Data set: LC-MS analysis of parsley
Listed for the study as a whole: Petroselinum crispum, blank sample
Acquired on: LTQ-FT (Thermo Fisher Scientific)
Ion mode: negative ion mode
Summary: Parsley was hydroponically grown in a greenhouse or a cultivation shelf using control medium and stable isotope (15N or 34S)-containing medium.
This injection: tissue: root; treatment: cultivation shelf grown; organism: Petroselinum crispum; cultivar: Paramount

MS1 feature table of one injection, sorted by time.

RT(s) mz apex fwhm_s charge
2439 491.050 2.4e4 17 1
2439 497.224 2.0e4 17 1
2439 593.187 1.6e4 23 1
2443 646.162 3.1e4 17 1
2443 811.157 3.0e4 19 1
2443 367.103 3.0e4 23 -
2443 535.182 2.4e4 23 1
2443 441.134 1.8e4 15 1
2445 995.268 2.1e4 15 1
2445 659.183 1.9e4 19 1
2445 419.192 1.9e4 17 1
2445 613.177 1.6e4 22 -
2448 589.177 5.9e4 30 -
2448 695.219 3.1e4 17 1
2448 683.255 2.8e4 13 1
2448 471.208 2.2e4 13 1
2448 417.177 1.9e4 17 1
2448 501.162 1.8e4 17 1
2448 685.271 1.4e4 17 1
2450 877.240 6.6e4 15 1
2450 781.220 1.6e4 26 1
2452 415.161 2.7e4 15 1
2452 785.251 1.8e4 21 1
2454 757.256 4.9e4 15 1
2456 495.208 1.4e4 36 1
2458 623.198 5.8e4 29 1
2458 359.081 2.8e4 25 1
2458 463.219 2.0e4 15 1
2458 531.136 1.4e4 26 1
2460 841.204 2.3e4 15 1
2460 581.188 1.7e4 21 1
2460 571.204 1.6e4 19 1
2462 615.230 1.6e4 17 1
2462 477.198 1.5e4 18 1
2465 391.161 1.8e4 20 1
2465 363.112 1.4e4 29 1
2466 517.156 5.8e4 16 1
2466 511.146 3.5e4 18 1
2466 513.162 1.6e4 18 1
2466 761.266 1.5e4 21 1
2466 521.188 1.3e4 30 -
2468 973.378 3.2e4 12 1
2468 525.219 2.1e4 22 1
2468 697.235 1.9e4 18 1
2468 883.252 1.8e4 14 1
2468 811.288 1.7e4 14 1
2468 1051.354 1.4e4 10 1
2468 647.182 1.4e4 24 1
2468 889.263 1.3e4 10 1
2468 614.217 1.3e4 12 -
2468 690.992 1.3e4 17 -
2470 596.183 4.0e4 13 1
2470 569.165 3.3e4 15 1
2470 1045.343 3.2e4 12 1
2470 750.283 2.0e4 12 1
2470 639.251 1.5e4 12 1
2470 685.235 1.4e4 18 1
2470 588.193 1.3e4 16 -
2472 662.230 5.9e4 15 1
2472 629.209 3.4e4 17 1
2472 667.209 2.3e4 15 1
2472 1157.396 1.8e4 13 1
2472 973.285 1.7e4 14 1
2474 389.182 3.3e4 13 1
2474 886.299 2.6e4 12 1
2474 923.378 2.2e4 12 1
2474 473.166 1.6e4 18 -
2476 1167.365 3.0e4 12 1
2476 761.288 2.1e4 15 1
2476 724.209 2.1e4 17 1
2476 561.200 1.6e4 107 -
2476 515.177 1.4e4 13 -
2478 815.262 4.8e4 14 1
2480 597.146 5.6e4 25 1
2480 837.341 3.9e4 12 1
2480 1005.274 2.5e4 14 1
2480 603.157 2.5e4 25 1
2480 835.326 2.1e4 16 1
2480 1099.315 1.6e4 12 1
2480 711.214 1.5e4 14 -
2480 863.285 1.4e4 14 1
2482 773.215 6.7e4 15 1
2482 491.177 4.7e4 17 1
2482 477.107 1.6e4 25 -
2484 833.309 4.2e4 12 1
2484 805.292 4.0e4 14 1
2484 465.234 2.1e4 14 1
2484 747.308 1.7e4 14 1
2484 727.209 1.5e4 14 -
2484 851.262 1.4e4 14 1
2486 567.208 1.7e4 19 1
2486 352.104 1.4e4 23 -
2488 743.277 4.8e4 14 -
2488 461.203 3.0e4 14 1
2490 609.146 2.1e4 18 1
2490 785.251 1.9e4 24 1
2490 463.219 1.7e4 20 -
2490 745.293 1.6e4 20 1
2490 1123.338 1.3e4 16 -
2492 552.157 5.3e4 14 1
